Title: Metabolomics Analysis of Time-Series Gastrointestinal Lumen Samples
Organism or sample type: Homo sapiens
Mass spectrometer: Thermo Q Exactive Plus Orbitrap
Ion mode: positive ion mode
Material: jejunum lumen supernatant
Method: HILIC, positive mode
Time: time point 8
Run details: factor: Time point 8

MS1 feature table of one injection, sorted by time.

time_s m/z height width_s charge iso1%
622 88.0759 2.6e6 1 - -
622 214.1443 4.7e5 8 - -
623 102.1280 1.6e6 5 - -
623 84.9599 9.3e5 5 - -
623 122.0967 7.4e5 4 - -
624 118.0865 2.5e6 9 - -
624 118.0654 2.4e6 7 - -
624 111.0920 1.6e6 4 - -
625 77.0387 1.9e6 14 1 8
625 88.1123 6.8e5 4 - -
625 139.1233 1.2e6 3 - -
625 60.0447 9.3e5 9 - -
626 95.0494 7.4e5 33 - -
626 79.0214 3.1e5 55 - -
628 118.0654 1.9e6 3 - -
628 255.9452 2.9e5 15 - -
629 102.1280 1.7e6 20 - -
629 139.1234 1.2e6 10 - -
629 143.9972 1.2e6 15 - -
629 214.0358 4.8e5 5 - -
629 214.9178 3.5e5 15 - -
629 77.0386 1.9e6 4 - -
630 118.0654 2.0e6 5 - -
630 167.0133 1.9e6 22 1 7
630 232.9292 2.7e5 15 - -
631 88.0759 2.7e6 10 - -
631 185.0241 2.8e5 16 - -
631 118.0866 2.3e6 2 - -
633 88.1123 6.7e5 6 - -
633 101.0793 4.6e5 26 - -
634 214.0328 7.3e5 23 - -
635 77.0386 2.0e6 2 - -
635 111.0920 1.5e6 9 - -
635 214.1448 6.1e5 4 - -
635 214.1509 4.1e5 8 - -
637 88.0760 2.6e6 3 - -
637 118.0654 2.3e6 5 - -
637 214.0807 1.3e6 8 - -
638 111.0920 1.4e6 11 - -
638 115.1233 5.8e5 10 - -
639 139.1234 1.0e6 1 - -
639 214.0290 3.4e5 2 - -
639 214.0353 6.6e5 10 - -
641 118.0654 2.0e6 4 - -
641 60.0448 8.0e5 11 - -
642 118.0654 2.1e6 5 - -
642 122.0968 6.8e5 12 - -
643 139.1234 1.1e6 4 - -
643 77.0387 2.1e6 15 - -
643 214.0300 5.7e5 3 - -
645 139.1234 1.0e6 3 - -
646 101.0793 4.5e5 13 - -
647 95.0494 7.7e5 21 - -
648 102.1280 1.7e6 11 - -
648 111.0920 1.3e6 4 - -
648 214.1478 7.3e5 33 - -
648 114.0917 5.3e5 32 - -
651 88.1123 6.9e5 13 - -
652 214.0292 3.3e5 4 - -
652 214.1445 5.2e5 4 - -
652 139.1234 1.0e6 11 - -
652 88.1123 6.5e5 6 - -
653 73.0843 2.8e5 26 - -
653 141.9590 1.4e6 31 1 2
653 111.0920 1.3e6 7 - -
653 95.0494 7.4e5 3 - -
653 115.1233 5.5e5 8 - -
654 118.0654 2.1e6 7 - -
654 125.9866 2.1e6 21 - -
656 122.0968 6.6e5 6 - -
658 214.0323 7.7e5 24 1 12
658 88.1123 6.0e5 4 - -
658 115.1233 5.6e5 17 - -
659 139.1234 9.9e5 4 - -
659 95.0494 7.5e5 5 - -
659 214.0294 4.4e5 3 - -
659 111.0920 1.2e6 4 - -
659 77.0387 2.1e6 12 1 8
660 118.0654 2.1e6 5 - -
661 118.0866 2.6e6 9 - -
661 95.0494 7.8e5 8 - -
663 111.0920 1.2e6 3 - -
663 139.1234 9.5e5 7 - -
666 214.0356 5.7e5 6 - -
666 118.0656 1.7e6 3 - -
666 60.0448 8.8e5 18 - -
668 214.0712 3.5e5 24 - -
668 74.0976 3.9e5 7 - -
668 83.0606 3.6e5 37 - -
669 111.0920 1.2e6 2 - -
669 95.0494 7.4e5 3 - -
669 214.1514 3.3e5 3 - -
671 102.1280 1.6e6 29 - -
671 111.0920 1.2e6 7 1 11
671 73.0844 2.9e5 9 - -
671 84.9599 2.0e6 12 - -
673 95.0494 7.7e5 4 - -
673 60.0447 7.5e5 2 - -
674 118.0654 2.0e6 4 - -
674 60.0448 9.0e5 7 - -
674 88.0760 2.5e6 3 - -
674 88.1123 7.0e5 6 - -
675 75.1000 1.0e6 3 - -
675 139.1234 9.9e5 4 - -
675 214.0355 6.8e5 4 - -
675 113.9640 3.4e5 42 - -
675 118.0866 2.6e6 16 - -
676 122.0968 6.2e5 7 - -
677 95.0494 7.7e5 6 1 13
677 139.1234 9.9e5 4 - -
679 111.0920 1.2e6 4 - -
679 214.0746 5.9e5 64 - -
679 115.1233 5.4e5 5 - -
679 88.0759 2.7e6 8 - -
679 118.0867 2.5e6 3 - -
679 214.0325 7.3e5 11 - -
680 88.1123 7.2e5 10 - -
680 139.1234 9.3e5 12 - -
680 214.1447 5.9e5 5 - -
680 114.0917 5.3e5 24 - -
680 115.1233 5.1e5 4 - -
681 122.0967 5.8e5 2 - -
681 60.0448 8.0e5 6 1 4
682 113.1077 2.7e6 3 - -
682 118.0867 2.2e6 3 - -
682 118.0654 1.7e6 7 - -
683 111.0920 1.2e6 6 - -
684 214.1508 4.5e5 5 - -
684 84.9599 1.5e6 6 - -
685 88.0760 2.6e6 3 - -
687 118.0655 1.7e6 6 - -
688 77.0387 2.1e6 27 - -
688 75.1000 1.1e6 7 - -
688 214.0298 5.7e5 11 - -
688 125.9866 1.2e6 5 - -
688 95.0494 8.4e5 6 - -
688 105.0450 2.8e5 25 - -
689 88.1123 6.6e5 5 - -
690 214.1445 5.6e5 3 - -
691 60.0447 7.4e5 3 - -
692 102.1280 1.7e6 12 - -
692 84.9599 1.5e6 7 - -
693 125.9866 1.1e6 5 - -
693 139.1234 9.1e5 9 - -
693 214.1446 5.2e5 3 - -
693 101.0793 4.5e5 4 - -
693 88.1123 5.7e5 2 - -
694 88.0760 2.4e6 3 - -
694 135.1020 6.1e5 72 - -
696 88.1123 6.9e5 4 - -
696 95.0494 8.3e5 11 - -
697 75.1000 1.0e6 9 - -
697 125.9866 1.0e6 13 1 4
697 111.0920 1.1e6 7 - -
697 214.1093 3.3e5 43 - -
698 88.0760 2.3e6 2 - -
698 60.0448 8.6e5 6 - -
699 77.0387 1.9e6 11 - -
699 214.1451 6.1e5 5 - -
699 60.0448 8.3e5 3 - -
699 158.9618 5.0e5 82 - -
700 141.9591 1.9e6 19 - -
700 88.1123 6.6e5 3 - -
701 88.0760 2.6e6 3 - -
701 118.0654 1.6e6 4 - -
702 88.1123 6.3e5 2 - -
702 159.9696 6.1e5 97 - -
703 141.9590 2.0e6 20 1 2
703 259.1483 1.9e6 177 - -
703 111.0920 1.1e6 2 - -
704 182.9857 1.3e6 115 - -
704 214.0301 6.3e5 4 - -
704 61.0400 5.1e5 30 - -
704 113.9640 4.2e5 49 - -
705 111.0920 1.1e6 2 - -
705 60.0447 8.4e5 6 - -
705 118.0654 1.4e6 2 - -
705 214.1512 3.3e5 4 - -
706 214.1485 7.6e5 30 - -
706 122.0967 6.0e5 8 - -
706 97.9690 3.2e5 82 - -
706 88.0759 2.7e6 2 - -
706 77.0386 1.9e6 2 1 7
706 111.0920 1.1e6 2 - -
706 88.1123 7.5e5 10 1 6
706 214.1448 5.4e5 10 - -
706 260.1521 2.7e5 71 - -
707 214.0348 7.0e5 15 - -
708 125.9866 8.8e5 10 - -
710 75.1000 1.2e6 4 - -
710 135.1019 5.2e5 2 - -
711 88.0759 2.6e6 2 - -
711 61.0400 5.2e5 19 - -
711 88.0759 2.6e6 1 - -
711 118.0654 1.7e6 9 - -
711 60.0448 8.4e5 3 1 4
711 95.0494 8.0e5 15 - -
712 88.0759 2.7e6 7 - -
714 77.0387 1.9e6 15 - -
714 214.0305 6.2e5 4 - -
714 122.0968 7.1e5 10 - -
717 88.1123 7.4e5 2 - -
717 111.0920 1.1e6 7 - -
717 75.1000 1.1e6 5 - -
718 60.0448 9.8e5 7 - -
718 214.1514 3.6e5 5 - -
720 214.0299 5.8e5 2 - -
721 118.0866 2.3e6 7 - -
721 141.9590 1.6e6 35 1 5
721 84.9599 8.5e5 3 - -
721 79.0214 4.0e5 131 - -
721 102.1280 1.9e6 26 - -
721 75.1000 1.2e6 3 - -
721 88.1123 7.6e5 5 - -
721 116.1073 7.3e5 79 - -
723 111.0920 1.4e6 1 - -
723 122.0968 7.2e5 7 - -
723 77.0387 2.0e6 10 - -
723 88.1123 6.7e5 2 - -
724 214.1023 1.3e6 240 - -
724 139.1234 1.0e6 27 - -
724 214.0290 3.7e5 3 - -
725 84.9599 7.5e5 10 - -
725 122.0968 7.6e5 3 - -
725 116.1073 6.5e5 9 - -
725 113.9640 3.0e5 28 - -
725 102.1280 1.7e6 2 - -
727 139.1234 1.0e6 2 - -
727 144.9826 7.1e5 109 - -
727 73.0843 3.5e5 92 - -
728 88.1123 7.0e5 6 - -
728 102.1280 1.8e6 11 - -
728 60.0448 9.8e5 11 - -
728 122.0968 7.4e5 1 - -
729 111.0920 1.2e6 2 - -
729 383.4007 6.0e5 16 - -
729 118.0655 1.9e6 3 - -
731 122.0967 8.9e5 3 - -
731 88.0759 2.7e6 10 - -
731 111.0920 1.3e6 6 - -
732 118.0654 2.5e6 2 - -
732 95.0494 7.2e5 27 - -
733 338.3428 6.1e5 20 1 27
734 88.1123 6.4e5 5 - -
734 214.1454 6.9e5 7 - -
735 77.0387 1.9e6 11 - -
736 60.0447 9.2e5 5 - -
736 214.1023 1.2e6 74 - -
736 214.1093 2.7e5 9 - -
737 88.0759 2.6e6 1 - -
737 214.0303 6.0e5 2 - -
737 111.0920 1.3e6 5 - -
737 139.1234 1.1e6 22 - -
737 116.1073 7.1e5 15 - -
737 84.9599 6.1e5 23 - -
738 114.0917 6.4e5 56 - -
738 88.1123 6.0e5 2 - -
739 75.1000 1.3e6 2 - -
739 115.1233 6.4e5 60 - -
739 102.1280 1.7e6 13 - -
740 75.1000 9.7e5 2 - -
741 96.0810 3.0e5 96 - -
742 114.0917 6.0e5 8 - -
742 60.0448 9.6e5 5 - -
743 111.0920 1.4e6 7 - -
743 75.1000 1.1e6 3 - -
744 77.0387 1.8e6 3 - -
744 214.0336 7.5e5 24 - -
744 75.1000 1.0e6 5 - -
744 88.1123 6.6e5 7 - -
744 115.1233 5.6e5 3 - -
745 118.0654 2.5e6 4 - -
745 122.0968 9.0e5 16 - -
746 75.1000 1.1e6 2 - -
746 214.0304 5.7e5 9 - -
746 214.0999 1.2e6 39 1 9
748 214.0361 4.8e5 9 - -
748 115.1233 5.9e5 5 - -
749 111.0920 1.4e6 6 - -
749 141.1390 5.7e5 141 - -
749 116.1073 7.1e5 9 - -
750 118.0654 2.3e6 8 - -
750 88.0760 2.7e6 3 - -
750 60.0448 9.0e5 4 - -
751 75.1000 1.1e6 2 - -
752 122.0968 9.5e5 4 - -
752 77.0387 2.3e6 7 - -
752 60.0448 8.1e5 2 1 3
753 214.1478 7.0e5 20 1 5
753 214.0299 4.7e5 3 - -
753 83.0606 4.6e5 46 - -
754 77.0387 1.8e6 5 - -
754 102.1280 1.7e6 15 - -
754 139.1234 1.2e6 3 - -
755 115.1233 5.5e5 6 - -
756 139.1234 1.2e6 4 - -
756 114.0917 6.7e5 9 - -
756 214.1447 5.2e5 4 - -
757 75.1002 1.0e6 1 - -
757 214.0301 5.5e5 1 - -
758 118.0655 2.3e6 3 - -
758 90.0916 2.6e6 6 - -
758 101.0793 4.9e5 89 - -
758 61.0400 3.8e5 118 - -
759 77.0386 1.7e6 1 - -
759 214.1093 2.8e5 27 - -
759 139.1234 1.1e6 1 - -
760 116.1073 7.0e5 5 - -
760 115.1233 5.4e5 4 - -
761 118.0654 2.6e6 3 - -
761 111.0920 1.4e6 7 - -
761 88.1123 7.2e5 31 - -
761 114.0917 6.0e5 10 - -
762 139.1234 1.2e6 6 1 9
762 75.1000 1.0e6 3 - -
762 95.0494 6.6e5 8 - -
762 115.1233 5.5e5 3 1 11
763 118.0654 2.3e6 3 - -
763 84.9599 3.8e5 5 - -
763 83.0606 5.0e5 8 - -
763 214.0711 3.2e5 21 - -
765 90.0916 2.3e6 11 - -
765 116.1073 6.2e5 39 - -
765 83.0606 5.4e5 11 - -
765 88.0759 2.7e6 3 - -
765 60.0448 9.0e5 8 - -
766 214.1451 5.9e5 2 - -
766 214.0303 5.3e5 4 - -
766 115.1233 5.1e5 4 - -
766 77.0387 1.8e6 2 - -
766 75.1000 9.3e5 2 - -
767 118.0654 2.5e6 6 - -
767 111.0920 1.4e6 4 - -
767 139.1234 1.1e6 3 - -
767 135.1019 6.1e5 96 - -
769 75.1000 1.0e6 5 - -
770 60.0448 9.0e5 4 - -
770 214.1451 5.8e5 3 - -
770 77.0388 2.0e6 3 - -
771 139.1234 1.1e6 5 - -
772 114.0917 6.0e5 10 - -
773 111.0920 1.3e6 4 - -
773 75.1000 9.7e5 1 - -
773 60.0448 9.0e5 3 - -
773 119.0688 2.7e5 66 - -
774 90.0916 1.9e6 14 - -
774 102.1280 1.4e6 21 - -
776 60.0448 7.7e5 1 - -
777 163.1333 1.0e6 34 - -
777 139.1234 1.1e6 5 - -
777 115.1233 5.0e5 14 - -
777 88.1123 5.7e5 1 - -
778 111.0920 1.4e6 6 - -
778 122.0968 1.2e6 26 - -
778 214.1445 4.4e5 6 - -
779 88.1123 6.0e5 2 - -
779 214.0360 4.8e5 2 - -
779 118.0654 2.5e6 3 - -
779 113.1077 2.5e6 3 - -
779 134.1180 3.5e5 104 - -
780 60.0448 8.8e5 5 - -
780 77.0387 2.0e6 11 - -
780 214.0331 6.6e5 4 - -
780 214.0745 4.6e5 2 - -
781 122.0968 1.1e6 5 - -
781 88.0760 2.5e6 2 - -
781 88.1123 5.7e5 2 - -
781 83.0606 5.4e5 3 - -
782 118.0654 2.5e6 2 - -
782 83.0606 6.3e5 2 - -
783 75.1000 9.8e5 4 - -
783 88.0760 2.6e6 2 - -
783 60.0448 9.5e5 2 - -
784 77.0386 1.7e6 1 1 9
784 111.0920 1.3e6 7 - -
784 167.1548 5.2e5 107 1 16
785 214.1505 5.0e5 2 - -
785 118.0654 2.7e6 2 - -
785 60.0447 6.5e5 2 - -
786 118.0865 1.5e6 13 - -
786 60.0448 9.0e5 8 - -
786 101.0793 5.1e5 18 - -
787 88.1123 5.7e5 7 1 6
787 90.0916 1.3e6 2 - -
787 214.0317 7.3e5 7 - -
788 111.0920 1.2e6 9 - -
788 115.1233 5.0e5 6 - -
788 118.0654 2.4e6 4 - -
789 102.1280 1.2e6 3 - -
789 95.0494 5.3e5 2 - -
789 115.1233 4.6e5 2 - -
790 75.1000 9.1e5 4 - -
790 214.1438 3.3e5 5 - -
791 214.1478 6.4e5 17 1 12
791 88.1123 5.5e5 3 - -
792 113.1077 2.0e6 2 - -
792 95.0494 5.3e5 3 - -
792 83.0606 5.7e5 3 - -
793 60.0447 7.5e5 2 - -
794 102.1280 1.1e6 6 - -
